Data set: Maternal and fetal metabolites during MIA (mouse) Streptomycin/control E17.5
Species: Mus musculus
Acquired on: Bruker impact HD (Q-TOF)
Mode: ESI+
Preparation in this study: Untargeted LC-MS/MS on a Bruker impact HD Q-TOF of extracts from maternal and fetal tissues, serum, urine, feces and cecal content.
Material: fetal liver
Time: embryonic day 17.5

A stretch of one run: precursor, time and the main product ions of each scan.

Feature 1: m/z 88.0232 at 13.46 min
79.075:123
86.008:999
88.022:247

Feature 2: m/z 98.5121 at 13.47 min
77.999:70
86.006:41
87.004:825
95.012:67
95.985:48
96.010:999
97.011:60

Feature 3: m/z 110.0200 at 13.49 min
77.999:88
87.004:999
95.014:45
96.009:596
97.010:48
98.014:180
99.013:222
99.947:56
105.014:71
107.017:44
110.019:110

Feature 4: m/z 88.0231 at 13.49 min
77.000:402
77.999:413
86.009:999

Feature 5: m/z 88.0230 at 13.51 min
77.999:510
82.997:291
86.006:999

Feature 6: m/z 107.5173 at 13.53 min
84.014:133
86.007:999
87.005:335
93.021:850
95.013:298
98.011:229

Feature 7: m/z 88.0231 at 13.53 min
77.997:172
83.996:145
85.985:46
86.006:999

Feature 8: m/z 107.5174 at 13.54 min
86.006:851
87.006:82
93.021:999
95.011:254
96.009:351
96.028:140
98.014:121
102.025:82
104.028:160

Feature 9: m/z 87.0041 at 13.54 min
74.973:241
84.015:620
87.006:999

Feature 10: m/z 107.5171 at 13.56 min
84.015:288
86.009:309
87.003:309
90.900:237
93.021:999
94.931:268
95.011:618
96.009:587
97.004:216
99.013:319
101.920:134
102.027:124
105.029:330

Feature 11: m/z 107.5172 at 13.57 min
84.014:146
86.007:999
89.006:156
93.020:567
95.013:380
96.001:135
96.016:172
98.013:172
104.016:172

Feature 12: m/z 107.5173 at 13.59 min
84.014:254
85.915:194
86.006:999
86.048:162
86.993:120
90.007:74
90.945:83
93.020:647
95.008:550
98.012:199
102.026:157

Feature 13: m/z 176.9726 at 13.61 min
84.959:170
124.954:90
125.070:113
129.985:155
131.003:999
135.924:250
138.982:141
143.965:170
146.959:104
149.009:514
153.931:113
158.963:118
159.989:113
162.990:122
165.970:104
167.023:504
173.025:146
176.972:754

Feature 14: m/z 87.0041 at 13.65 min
84.014:999
84.030:351
87.003:666

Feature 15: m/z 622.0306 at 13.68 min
226.897:23
245.935:53
247.936:22
287.951:22
289.956:28
291.936:34
311.946:19
329.963:24
351.961:27
413.982:34
463.109:20
475.991:34
477.995:28
506.143:19
508.873:20
540.004:105
550.121:19
622.029:999

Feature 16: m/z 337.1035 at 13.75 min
152.997:92
177.980:80
212.953:89
221.924:95
228.899:77
243.026:126
259.957:89
265.029:74
267.913:86
270.935:132
293.951:83
294.990:107
296.917:98
300.877:74
313.893:144
327.982:123
335.167:77
337.104:999

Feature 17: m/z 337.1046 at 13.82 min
142.015:82
207.903:59
215.044:71
222.949:71
243.871:59
244.944:59
248.986:62
251.939:73
254.987:62
262.894:82
265.883:82
273.930:73
300.858:68
308.118:62
309.893:103
317.250:89
332.371:78
337.104:999

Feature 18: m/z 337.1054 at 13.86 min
83.050:114
113.108:106
134.985:137
169.020:129
190.948:122
208.958:122
217.236:103
218.999:125
223.061:110
223.930:133
237.907:103
241.880:137
275.898:175
283.965:156
286.274:137
306.933:118
319.263:160
337.105:999

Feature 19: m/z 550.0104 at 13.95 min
115.966:135
133.967:274
247.932:186
321.929:139
342.066:135
347.383:127
380.386:143
428.291:170
445.937:155
452.850:131
463.884:234
474.706:143
481.385:139
515.339:139
525.996:163
526.990:999
527.495:178
538.521:400

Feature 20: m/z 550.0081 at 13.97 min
115.959:157
133.969:181
229.920:116
256.971:89
279.911:106
351.754:97
373.912:95
386.987:100
395.422:92
421.435:106
460.865:97
461.336:92
469.907:100
482.378:108
494.777:92
526.996:999
527.498:287
538.496:154

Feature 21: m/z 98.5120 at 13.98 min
79.066:70
86.005:89
87.005:712
88.003:50
88.952:41
90.946:170
95.012:146
96.010:999

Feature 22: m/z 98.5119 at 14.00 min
78.000:138
86.007:78
87.004:787
90.948:58
95.010:40
96.009:999
97.010:109

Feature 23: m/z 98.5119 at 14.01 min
78.001:75
78.997:43
86.005:79
87.004:999
90.007:42
90.948:52
95.010:84
96.010:786

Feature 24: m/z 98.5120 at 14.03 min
74.953:51
77.998:49
87.003:889
90.009:55
90.909:63
90.948:49
96.009:999

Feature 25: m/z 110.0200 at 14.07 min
77.998:89
86.006:43
87.004:891
95.012:65
96.009:999
97.009:85
98.015:54
99.012:345
105.014:64
108.018:57
110.023:165

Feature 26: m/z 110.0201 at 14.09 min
86.004:116
87.004:999
88.002:71
96.009:865
99.014:251
105.013:99
110.021:94

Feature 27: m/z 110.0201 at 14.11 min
77.999:50
79.000:56
86.008:101
86.978:45
87.004:999
96.011:750
99.013:603
107.020:106
110.018:183

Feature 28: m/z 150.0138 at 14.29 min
88.075:282
99.004:260
105.028:260
107.045:271
121.024:184
122.019:651
128.017:163
128.987:271
130.949:326
131.997:337
144.983:326
146.029:304
150.015:999

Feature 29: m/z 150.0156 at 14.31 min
80.944:104
99.004:112
100.990:112
103.037:69
105.037:177
110.969:121
113.965:182
119.021:203
127.970:95
129.029:112
131.003:151
131.932:234
132.007:74
132.100:69
133.035:177
133.096:121
135.043:134
150.014:999

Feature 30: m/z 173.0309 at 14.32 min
84.960:78
102.971:143
125.984:91
130.009:91
130.040:147
130.059:52
131.913:138
131.950:117
132.004:238
133.009:95
137.978:117
148.978:160
149.936:74
150.013:999
151.030:95
151.979:104
160.981:125

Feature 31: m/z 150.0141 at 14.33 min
105.000:91
105.033:155
110.978:111
111.967:96
114.087:84
118.968:111
121.014:203
121.069:99
122.021:155
124.009:72
126.998:179
128.019:68
131.004:96
132.005:342
132.104:115
150.014:999

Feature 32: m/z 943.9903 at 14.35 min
80.951:125
362.957:195
475.787:93
535.836:107
557.747:144
564.711:125
568.019:107
642.310:158
659.143:107
660.643:125
665.678:163
678.120:144
718.634:112
723.319:200
769.403:163
790.746:98
857.446:98
943.996:999

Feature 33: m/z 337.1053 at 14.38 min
97.031:67
180.976:77
185.019:47
203.969:45
206.959:57
236.042:63
239.006:98
242.954:45
251.901:43
256.920:47
265.016:102
265.976:49
268.996:59
271.074:100
280.973:59
318.904:45
328.086:47
337.102:999

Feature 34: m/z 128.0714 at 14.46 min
82.062:690
93.018:454
104.985:527
109.032:490
114.974:490
116.025:473
117.979:254
124.970:345
128.072:999

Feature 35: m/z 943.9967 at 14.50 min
448.710:129
523.436:126
534.828:68
594.736:82
634.579:82
677.970:85
686.825:78
694.124:92
736.834:122
744.189:92
770.721:85
773.129:78
788.797:95
789.260:65
789.740:99
821.364:71
858.271:65
943.986:999

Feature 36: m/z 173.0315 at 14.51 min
80.948:74
84.960:196
89.938:148
103.975:70
115.036:236
131.004:153
132.002:131
140.960:118
143.965:122
150.014:999
152.119:52
152.148:144
163.971:65

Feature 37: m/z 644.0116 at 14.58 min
265.934:115
394.840:145
423.872:105
438.531:155
439.169:160
441.536:110
459.978:130
470.346:185
493.361:250
502.376:105
515.394:110
523.948:100
526.517:270
545.611:140
549.919:105
569.812:125
591.312:105
644.018:999

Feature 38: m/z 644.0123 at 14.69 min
149.016:149
152.056:102
300.003:114
394.873:90
399.434:71
408.880:102
435.455:90
461.239:110
476.464:110
494.875:63
520.671:74
526.422:114
526.513:98
530.526:118
533.234:71
543.797:125
559.294:63
644.010:999

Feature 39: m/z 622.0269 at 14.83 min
243.942:40
245.935:21
267.941:30
268.925:21
269.937:42
287.948:40
290.930:22
329.961:24
331.956:41
351.966:33
352.942:22
391.968:20
393.979:41
475.994:29
477.994:42
526.510:23
540.005:113
622.029:999

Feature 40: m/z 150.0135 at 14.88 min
128.024:96
130.984:125
131.004:49
131.970:112
132.013:139
132.104:53
138.952:49
139.042:105
146.005:79
146.026:76
150.014:999

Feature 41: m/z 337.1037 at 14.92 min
113.077:44
126.021:72
149.019:56
187.015:40
200.909:54
208.020:72
223.052:52
244.948:118
245.226:48
265.889:52
270.928:72
277.978:42
293.892:42
298.995:46
310.903:40
331.220:76
332.047:68
337.106:999
